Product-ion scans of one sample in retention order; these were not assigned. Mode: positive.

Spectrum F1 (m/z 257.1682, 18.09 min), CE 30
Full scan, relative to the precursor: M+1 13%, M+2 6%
<mzs>257.1667 114.8140 175.0885 89.8573 100.6183 98.1168</mzs>
<intensities>1.00 0.17 0.17 0.16 0.14 0.14</intensities>

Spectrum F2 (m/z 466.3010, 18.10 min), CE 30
<mzs>285.5423 104.6871 97.5141 102.1267 68.1003 64.9087</mzs>
<intensities>1.00 0.99 0.99 0.97 0.93 0.88</intensities>

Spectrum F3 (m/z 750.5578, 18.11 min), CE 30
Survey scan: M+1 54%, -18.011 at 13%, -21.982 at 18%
<mzs>88.1120 750.5545 705.5016 448.3484 531.5321 388.7489 335.4071 123.0799 195.8941</mzs>
<intensities>1.00 0.44 0.08 0.04 0.03 0.03 0.03 0.03 0.02</intensities>

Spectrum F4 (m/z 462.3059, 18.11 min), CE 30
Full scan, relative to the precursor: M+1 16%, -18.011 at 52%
<mzs>88.1121 102.1278 59.0603 97.0647</mzs>
<intensities>1.00 0.79 0.49 0.24</intensities>

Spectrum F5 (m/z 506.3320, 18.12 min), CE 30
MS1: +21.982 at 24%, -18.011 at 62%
<mzs>88.1119 327.3798 183.9559 215.8954</mzs>
<intensities>1.00 0.15 0.15 0.14</intensities>

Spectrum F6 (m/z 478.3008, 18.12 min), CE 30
<mzs>88.1119 59.0603 74.0964 118.2094 240.6667</mzs>
<intensities>1.00 0.05 0.02 0.02 0.02</intensities>

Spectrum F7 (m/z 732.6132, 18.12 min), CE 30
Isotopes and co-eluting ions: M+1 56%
<mzs>133.0858 89.0594 591.5544 613.5248 184.0752 359.1370</mzs>
<intensities>1.00 0.98 0.93 0.79 0.66 0.63</intensities>

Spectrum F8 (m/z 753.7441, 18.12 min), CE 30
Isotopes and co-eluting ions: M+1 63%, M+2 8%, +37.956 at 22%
<mzs>102.1274 184.0742 88.1123 79.0772</mzs>
<intensities>1.00 0.25 0.24 0.14</intensities>

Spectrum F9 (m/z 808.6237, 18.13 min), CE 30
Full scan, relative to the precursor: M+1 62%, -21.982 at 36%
<mzs>808.6216 776.5961 184.0742 264.1219 777.5989 349.3179 339.0996 508.0669 275.1607 657.0917</mzs>
<intensities>1.00 0.68 0.15 0.10 0.09 0.08 0.07 0.07 0.07 0.07</intensities>

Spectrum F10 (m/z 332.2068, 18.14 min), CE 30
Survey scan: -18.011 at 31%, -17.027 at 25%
<mzs>88.1123 101.7889 68.4497 134.3185 302.7053</mzs>
<intensities>1.00 0.61 0.55 0.51 0.49</intensities>

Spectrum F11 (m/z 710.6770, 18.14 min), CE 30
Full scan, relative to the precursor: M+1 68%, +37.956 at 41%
<mzs>88.1120 242.2014 553.3387 179.9055 567.3611 103.0896</mzs>
<intensities>1.00 0.66 0.60 0.54 0.53 0.50</intensities>

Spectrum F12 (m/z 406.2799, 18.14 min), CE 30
<mzs>88.1119 163.8382 149.7157 52.8810 65.0528</mzs>
<intensities>1.00 0.44 0.41 0.39 0.38</intensities>

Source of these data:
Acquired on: Thermo Orbitrap ID-X Tribrid
Run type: pooled QC
Method: positive mode lipidomics, C18
Sample: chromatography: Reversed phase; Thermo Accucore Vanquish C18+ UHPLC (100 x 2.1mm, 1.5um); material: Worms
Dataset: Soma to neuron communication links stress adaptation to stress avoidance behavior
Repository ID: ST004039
